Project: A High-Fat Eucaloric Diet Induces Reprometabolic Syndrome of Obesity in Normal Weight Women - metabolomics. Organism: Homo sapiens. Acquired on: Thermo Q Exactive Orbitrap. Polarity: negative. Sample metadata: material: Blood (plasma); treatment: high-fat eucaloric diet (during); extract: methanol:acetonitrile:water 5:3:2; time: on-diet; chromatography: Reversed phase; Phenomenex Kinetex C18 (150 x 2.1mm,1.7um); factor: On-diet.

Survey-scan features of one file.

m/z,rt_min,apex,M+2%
530.835,1.69,1.9e4,-
212.921,1.69,8.2e4,-
336.875,1.69,8.1e4,-
364.870,1.69,5.7e4,-
418.879,1.69,5.0e4,-
434.853,1.69,3.7e4,-
404.863,1.69,3.4e4,-
352.849,1.69,3.4e4,-
416.863,1.69,3.4e4,-
344.907,1.69,3.1e4,-
184.925,1.69,3.0e4,-
418.821,1.69,3.0e4,-
486.809,1.69,2.9e4,-
400.889,1.69,2.9e4,-
470.834,1.69,2.3e4,-
198.941,1.69,2.2e4,-
432.858,1.69,2.1e4,-
268.888,1.70,5.4e4,-
264.914,1.70,5.2e4,-
332.901,1.70,4.6e4,-
402.847,1.70,4.4e4,-
282.904,1.70,3.6e4,-
380.844,1.70,2.0e4,-
250.898,1.71,1.8e5,-
144.953,1.71,1.6e5,-
192.957,1.71,1.5e5,-
252.914,1.71,1.0e5,-
236.939,1.71,1.0e5,-
318.886,1.71,9.7e4,-
334.860,1.71,8.0e4,-
320.901,1.71,7.5e4,-
266.872,1.71,6.7e4,-
229.059,1.71,5.9e4,-
284.886,1.71,4.7e4,-
200.889,1.71,4.4e4,-
386.873,1.71,3.6e4,-
304.928,1.71,3.5e4,-
330.891,1.71,3.2e4,-
340.881,1.71,3.2e4,-
300.859,1.71,3.0e4,-
294.875,1.71,2.9e4,-
276.919,1.71,2.7e4,-
243.075,1.71,2.4e4,-
354.897,1.71,2.3e4,-
100.963,1.72,2.7e5,-
159.102,1.72,1.3e5,-
229.144,1.72,1.1e5,-
128.979,1.72,8.3e4,-
216.897,1.72,7.9e4,-
222.903,1.72,6.3e4,-
302.912,1.72,5.3e4,-
160.948,1.72,4.5e4,-
262.904,1.72,3.8e4,-
306.865,1.72,3.0e4,-
130.086,1.72,2.6e4,-
179.941,1.72,2.5e4,-
107.024,1.72,3.6e5,-
125.034,1.72,3.1e5,-
111.019,1.72,2.2e5,-
149.060,1.72,2.0e5,-
96.008,1.72,1.4e5,-
152.046,1.72,1.3e5,-
101.034,1.72,1.3e5,-
168.951,1.72,1.2e5,-
116.958,1.72,9.1e4,-
126.030,1.72,7.9e4,-
88.003,1.72,7.8e4,-
141.029,1.72,6.4e4,-
248.940,1.72,6.0e4,-
120.019,1.72,5.9e4,-
73.015,1.72,5.4e4,-
73.039,1.72,5.0e4,-
84.019,1.72,4.8e4,-
96.019,1.72,4.6e4,-
117.029,1.72,4.5e4,-
180.939,1.72,3.9e4,-
128.045,1.72,3.4e4,-
131.045,1.72,2.7e4,-
171.102,1.73,3.9e5,-
145.097,1.73,3.8e5,-
246.075,1.73,2.8e5,-
214.145,1.73,2.6e5,-
232.059,1.73,2.5e5,-
234.924,1.73,2.2e5,-
108.019,1.73,2.0e5,-
256.919,1.73,1.3e5,-
150.946,1.73,1.0e5,-
155.045,1.73,7.6e4,-
134.046,1.73,6.6e4,-
166.936,1.73,6.1e4,-
257.066,1.73,4.5e4,-
290.891,1.73,4.3e4,-
168.041,1.73,4.1e4,-
153.030,1.73,4.0e4,-
176.046,1.73,3.6e4,-
225.069,1.73,3.6e5,-
240.083,1.73,2.5e5,-
178.066,1.73,1.8e5,-
129.029,1.73,1.4e5,-
127.112,1.73,1.3e5,-
